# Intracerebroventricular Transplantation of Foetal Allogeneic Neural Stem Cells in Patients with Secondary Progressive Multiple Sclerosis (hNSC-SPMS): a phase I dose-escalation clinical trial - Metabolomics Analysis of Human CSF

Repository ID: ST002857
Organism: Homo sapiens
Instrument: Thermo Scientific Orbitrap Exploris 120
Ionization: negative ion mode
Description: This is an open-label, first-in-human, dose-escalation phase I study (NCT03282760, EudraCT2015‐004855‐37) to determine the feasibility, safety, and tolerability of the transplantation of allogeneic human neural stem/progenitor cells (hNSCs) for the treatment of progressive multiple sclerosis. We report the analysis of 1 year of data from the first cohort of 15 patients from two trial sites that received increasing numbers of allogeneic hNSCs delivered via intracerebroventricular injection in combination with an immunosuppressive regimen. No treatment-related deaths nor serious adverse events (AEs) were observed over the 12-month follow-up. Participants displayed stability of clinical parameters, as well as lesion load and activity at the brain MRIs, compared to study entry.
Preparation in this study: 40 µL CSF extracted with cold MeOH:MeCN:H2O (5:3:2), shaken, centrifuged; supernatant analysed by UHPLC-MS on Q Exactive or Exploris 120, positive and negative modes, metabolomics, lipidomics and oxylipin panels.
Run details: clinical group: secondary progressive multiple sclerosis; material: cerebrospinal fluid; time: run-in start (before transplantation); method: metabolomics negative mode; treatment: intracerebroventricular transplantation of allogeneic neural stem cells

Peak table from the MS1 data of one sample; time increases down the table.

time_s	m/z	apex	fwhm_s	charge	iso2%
226	94.981	2.7e5	2	-	-
226	281.249	2.6e5	3	-	-
226	117.019	2.4e5	2	-	-
226	136.863	2.3e5	3	-	-
226	449.295	2.3e5	3	-	-
226	240.077	2.1e5	4	-	-
226	121.030	1.7e5	4	-	-
226	803.160	1.6e5	2	1	-
226	447.081	1.4e5	6	-	-
226	657.156	1.3e5	5	1	-
226	116.035	1.3e5	1	-	-
226	216.063	1.3e5	1	-	-
226	215.092	1.3e5	2	-	-
226	185.043	1.2e5	2	-	-
226	536.381	1.2e5	4	-	-
226	140.986	1.2e5	2	-	-
226	341.109	1.1e5	2	-	-
226	257.176	1.0e5	3	-	-
226	819.137	1.0e5	2	1	-
226	173.046	9.7e4	3	-	-
226	617.231	9.4e4	2	-	-
226	789.145	9.3e4	1	-	-
226	176.884	8.1e4	3	-	-
226	744.194	7.6e4	4	-	-
226	688.581	7.5e4	2	-	-
226	175.933	7.5e4	2	-	-
226	185.082	7.2e4	3	-	-
226	245.103	6.5e4	2	-	-
226	844.607	4.7e5	2	1	-
226	846.623	4.3e5	2	1	-
226	116.972	2.9e5	2	-	-
226	179.035	2.6e5	2	-	-
226	129.056	2.4e5	7	-	-
226	115.040	2.1e5	11	-	-
226	820.607	1.9e5	3	1	-
226	871.691	1.8e5	4	1	-
226	75.009	1.6e5	2	-	-
226	171.028	1.2e5	1	-	-
226	131.035	1.1e5	5	-	-
226	403.289	9.3e4	2	-	-
226	377.086	9.0e4	1	-	-
226	843.659	9.0e4	2	-	-
226	118.970	8.8e4	4	-	-
226	818.590	7.5e4	2	-	-
226	171.066	6.9e4	4	-	-
226	351.203	4.4e5	4	1	-
226	135.895	3.3e5	1	-	-
226	221.800	2.4e5	3	-	-
226	816.576	1.6e5	3	1	-
226	94.925	1.6e5	4	-	-
226	161.914	1.5e5	3	-	-
226	519.104	1.4e5	2	1	-
226	225.796	1.3e5	3	-	-
226	149.945	1.2e5	3	-	-
226	201.906	1.2e5	2	-	-
226	137.892	1.2e5	2	-	-
226	830.592	1.1e5	3	-	-
226	671.119	1.1e5	1	-	-
226	832.607	9.3e4	3	-	-
226	804.613	8.8e4	2	-	-
226	833.610	8.6e4	2	-	-
226	806.592	6.9e4	1	-	-
227	655.159	4.5e5	3	1	-
227	160.936	3.0e5	3	-	-
227	167.837	2.9e5	1	-	-
227	169.834	2.7e5	1	-	-
227	223.798	2.6e5	2	-	-
227	173.082	2.5e5	3	-	-
227	92.928	2.1e5	4	-	-
227	869.675	2.1e5	3	1	-
227	508.122	2.0e5	7	-	-
227	212.835	1.7e5	5	-	-
227	214.833	1.5e5	5	-	-
227	729.141	9.0e4	2	-	-
227	582.141	6.4e4	6	-	-
227	521.137	1.2e6	16	1	21
227	187.098	2.4e5	3	-	-
227	145.051	2.1e5	3	-	-
227	208.935	1.8e5	2	-	-
227	100.934	1.6e5	2	-	-
227	247.843	8.2e4	2	-	-
227	210.931	8.0e4	3	-	-
227	245.845	8.9e4	1	-	-
227	224.803	7.3e4	2	-	-
227	653.144	7.1e4	6	-	-
228	201.026	9.8e5	1	1	13
228	217.003	7.7e5	2	-	-
228	234.976	5.9e5	2	-	-
228	235.974	3.8e5	2	-	-
228	236.971	2.6e5	2	-	-
228	119.947	2.0e5	2	-	-
228	146.983	6.3e4	1	-	-
228	156.991	3.5e5	2	-	-
228	146.966	3.4e5	1	-	-
228	223.021	2.2e5	1	-	-
228	187.010	2.0e5	1	-	-
228	174.002	1.9e5	1	-	-
228	202.987	1.7e5	2	-	-
228	143.071	1.6e5	6	-	-
228	305.023	1.3e5	1	-	-
